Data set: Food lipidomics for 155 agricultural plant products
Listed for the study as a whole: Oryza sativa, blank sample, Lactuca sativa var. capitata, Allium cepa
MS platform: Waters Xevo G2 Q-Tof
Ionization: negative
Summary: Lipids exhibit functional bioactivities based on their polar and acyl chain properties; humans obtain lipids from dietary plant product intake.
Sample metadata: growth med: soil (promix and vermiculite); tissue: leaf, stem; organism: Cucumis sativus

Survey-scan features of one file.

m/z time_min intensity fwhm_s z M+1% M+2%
320.7217 10.20 3.2e2 2 - - -
121.0439 10.20 2.7e2 2 - - -
758.4605 10.20 1.9e2 3 - - -
954.5277 10.20 2.0e2 3 - - -
696.4594 10.21 2.6e2 4 - - -
146.9664 10.21 3.1e2 4 - - -
952.5088 10.21 5.0e2 3 - - -
756.4378 10.21 3.7e2 2 1 61 -
162.8386 10.21 3.0e2 2 - - -
671.4601 10.22 7.3e2 4 - - -
937.5302 10.22 7.0e2 5 1 93 -
951.5130 10.22 5.0e2 3 1 69 -
199.8050 10.22 4.5e2 1 - - -
697.4842 10.22 4.3e2 1 - - -
691.4324 10.23 6.7e2 5 - - -
195.8121 10.23 5.0e2 4 - - -
939.5436 10.23 3.8e2 3 - - -
694.4525 10.23 3.1e2 2 - - -
123.0579 10.24 2.1e2 2 - - -
951.5279 10.24 2.5e2 1 - - -
160.8982 10.24 2.3e2 2 - - -
243.8979 10.24 2.2e2 2 - - -
672.4696 10.24 2.5e2 3 - - -
124.0465 10.24 2.0e2 3 - - -
756.4479 10.25 4.1e2 3 - - -
219.8455 10.25 3.0e2 1 - - -
197.8091 10.25 6.3e2 6 - - -
953.5016 10.25 2.2e2 3 - - -
162.8951 10.25 2.0e2 1 - - -
142.8843 10.26 3.3e2 3 - - -
951.5159 10.26 3.0e2 1 - - -
187.9444 10.26 3.0e2 2 - - -
134.0349 10.26 2.7e2 3 - - -
672.4651 10.27 3.0e2 1 - - -
938.5318 10.27 5.9e2 5 1 41 -
137.0045 10.27 2.1e2 3 - - -
136.0547 10.29 3.4e2 3 - - -
146.9663 10.29 2.5e2 2 - - -
106.0409 10.29 2.5e2 4 - - -
299.1984 10.29 4.5e2 3 - - -
756.4373 10.29 2.4e2 4 - - -
693.4506 10.29 7.8e2 2 - - -
733.4445 10.29 2.8e2 2 - - -
755.4295 10.29 2.3e2 2 - - -
954.5171 10.29 2.0e2 2 - - -
159.9804 10.30 3.9e2 1 - - -
485.2858 10.30 3.8e2 2 - - -
692.4372 10.32 3.0e2 3 - - -
124.0512 10.32 2.0e2 4 - - -
121.0376 10.33 2.9e2 2 - - -
255.8342 10.33 2.9e2 1 - - -
195.8116 10.33 5.0e2 4 - - -
148.0513 10.33 4.6e2 2 - - -
322.7171 10.34 3.0e2 2 - - -
320.7181 10.35 4.0e2 1 - - -
673.4730 10.35 2.5e2 2 - - -
951.5063 10.35 2.1e2 3 - - -
197.8067 10.36 5.5e2 5 - - -
954.5187 10.37 2.5e2 2 - - -
136.0505 10.37 2.2e2 3 - - -
142.8833 10.38 3.5e2 2 - - -
134.0368 10.38 2.0e2 2 - - -
691.4395 10.39 7.3e2 9 - - -
951.5114 10.39 4.7e2 3 - - -
756.4473 10.39 2.9e2 3 - - -
937.5398 10.39 5.8e2 5 1 52 -
672.4678 10.39 4.2e2 4 - - -
692.4426 10.40 2.8e2 2 - - -
185.9097 10.40 2.5e2 2 - - -
952.5060 10.41 2.6e2 3 - - -
324.7173 10.41 2.3e2 2 - - -
119.9472 10.41 2.0e2 4 - - -
939.5411 10.41 4.0e2 4 1 60 -
952.4857 10.41 1.9e2 2 - - -
299.2050 10.41 5.0e2 4 - - -
142.8860 10.41 3.7e2 2 - - -
754.4296 10.41 3.6e2 4 - - -
124.0468 10.41 2.6e2 3 - - -
231.9344 10.41 2.1e2 6 - - -
199.8050 10.42 4.0e2 2 - - -
123.0589 10.43 2.1e2 2 - - -
162.8924 10.43 2.1e2 2 - - -
120.0576 10.43 2.0e2 1 - - -
144.8715 10.44 3.4e2 2 - - -
116.0227 10.44 3.2e2 1 - - -
134.0296 10.44 2.0e2 2 - - -
695.4651 10.45 6.7e2 5 - - -
121.0406 10.45 3.4e2 2 - - -
133.0422 10.45 3.1e2 1 - - -
697.4809 10.45 2.9e2 6 - - -
756.4506 10.46 4.5e2 1 - - -
257.8241 10.46 2.8e2 4 - - -
159.8939 10.46 2.1e2 2 - - -
197.8109 10.46 7.6e2 4 - - -
195.8146 10.46 3.8e2 5 - - -
320.7129 10.46 5.8e2 1 - - -
322.7158 10.46 4.4e2 4 - - -
142.8828 10.46 3.9e2 4 - - -
672.4754 10.46 3.4e2 2 - - -
734.4617 10.46 3.1e2 3 - - -
199.8086 10.47 2.3e2 3 - - -
672.4671 10.47 6.1e2 1 - - -
937.5295 10.47 4.5e2 5 1 70 -
146.9666 10.47 3.8e2 10 - - -
691.4429 10.48 5.2e2 1 - - -
692.4365 10.48 3.8e2 3 - - -
318.7154 10.48 2.0e2 4 - - -
144.8824 10.49 3.3e2 5 - - -
299.2090 10.50 3.3e2 3 - - -
695.4718 10.51 4.3e2 4 - - -
146.9691 10.51 3.8e2 2 - - -
694.4617 10.51 2.9e2 2 - - -
219.8470 10.52 3.5e2 4 - - -
670.4390 10.52 4.2e2 1 - - -
692.4368 10.52 2.3e2 1 - - -
671.4586 10.53 5.8e2 4 - - -
221.8485 10.53 2.3e2 3 - - -
201.9568 10.53 2.2e2 2 - - -
691.4406 10.53 5.3e2 2 - - -
756.4380 10.53 2.1e2 6 - - -
758.4733 10.54 2.1e2 2 - - -
696.4743 10.55 3.0e2 2 - - -
123.0588 10.55 2.2e2 3 - - -
755.4364 10.56 3.1e2 2 - - -
692.4430 10.56 2.9e2 4 - - -
144.8790 10.56 3.7e2 1 - - -
727.4136 10.56 2.5e2 2 - - -
937.5445 10.57 4.3e2 3 - - -
180.8611 10.57 2.3e2 1 - - -
133.0403 10.57 2.0e2 2 - - -
322.7201 10.57 4.8e2 2 - - -
199.8049 10.57 2.9e2 1 - - -
127.0510 10.58 2.2e2 3 - - -
299.2032 10.58 5.4e2 4 - - -
142.8850 10.58 2.5e2 6 - - -
197.8089 10.59 5.9e2 5 - - -
146.9677 10.59 3.0e2 2 - - -
697.4770 10.60 2.5e2 7 - - -
732.4416 10.61 3.8e2 4 - - -
754.4177 10.61 2.8e2 2 - - -
106.0411 10.62 3.4e2 1 - - -
320.7196 10.63 3.8e2 3 - - -
320.7143 10.63 2.5e2 2 - - -
693.4479 10.64 6.8e2 5 - - -
951.5162 10.64 2.5e2 4 - - -
146.9672 10.64 3.4e2 3 - - -
694.4623 10.64 3.1e2 3 - - -
136.0528 10.64 2.0e2 2 - - -
261.8963 10.65 2.0e2 3 - - -
142.8790 10.66 2.6e2 3 - - -
754.4181 10.66 2.2e2 2 - - -
299.2002 10.67 6.7e2 2 - - -
695.4548 10.67 3.6e2 2 - - -
150.0672 10.67 2.4e2 3 - - -
319.2231 10.67 2.2e2 2 - - -
320.7218 10.68 2.2e2 4 - - -
106.0435 10.68 2.8e2 4 - - -
146.9714 10.68 2.5e2 2 - - -
127.0497 10.68 2.4e2 2 - - -
954.5214 10.68 3.7e2 2 1 39 -
148.0494 10.68 2.1e2 2 - - -
952.5178 10.69 6.4e2 2 - - -
123.0593 10.69 2.0e2 4 - - -
951.5193 10.69 5.8e2 2 - - -
219.8461 10.69 3.5e2 3 - - -
778.4407 10.70 2.4e2 2 - - -
692.4399 10.70 4.1e2 4 - - -
672.4704 10.70 3.6e2 6 - - -
144.8819 10.70 3.2e2 2 - - -
299.2008 10.71 5.9e2 1 - - -
159.8933 10.71 2.2e2 2 - - -
670.4490 10.73 5.6e2 6 - - -
695.4597 10.73 5.4e2 2 - - -
939.5446 10.73 2.6e2 6 - - -
197.8103 10.73 5.0e2 6 - - -
324.7148 10.74 2.0e2 2 - - -
197.8069 10.75 6.3e2 4 - - -
756.4447 10.75 2.4e2 3 - - -
124.0550 10.75 2.5e2 3 - - -
693.4586 10.75 7.7e2 4 1 35 -
322.7143 10.75 3.6e2 3 - - -
136.0522 10.75 2.5e2 4 - - -
221.8407 10.75 2.1e2 3 - - -
937.5410 10.76 5.8e2 3 - - -
106.0408 10.76 2.6e2 2 - - -
951.5117 10.76 6.6e2 1 - - -
734.4626 10.77 2.2e2 2 - - -
159.9746 10.78 2.0e2 3 - - -
696.4700 10.78 3.1e2 2 - - -
195.8159 10.78 4.3e2 2 - - -
127.0497 10.78 3.6e2 2 - - -
123.0589 10.78 2.4e2 3 - - -
320.7195 10.79 3.7e2 5 - - -
732.4444 10.79 2.4e2 3 - - -
134.0363 10.80 3.2e2 2 - - -
146.9659 10.80 6.1e2 4 - - -
754.4419 10.80 3.0e2 5 - - -
695.4629 10.81 4.6e2 3 - - -
754.4300 10.81 3.0e2 3 - - -
199.8035 10.81 2.9e2 1 - - -
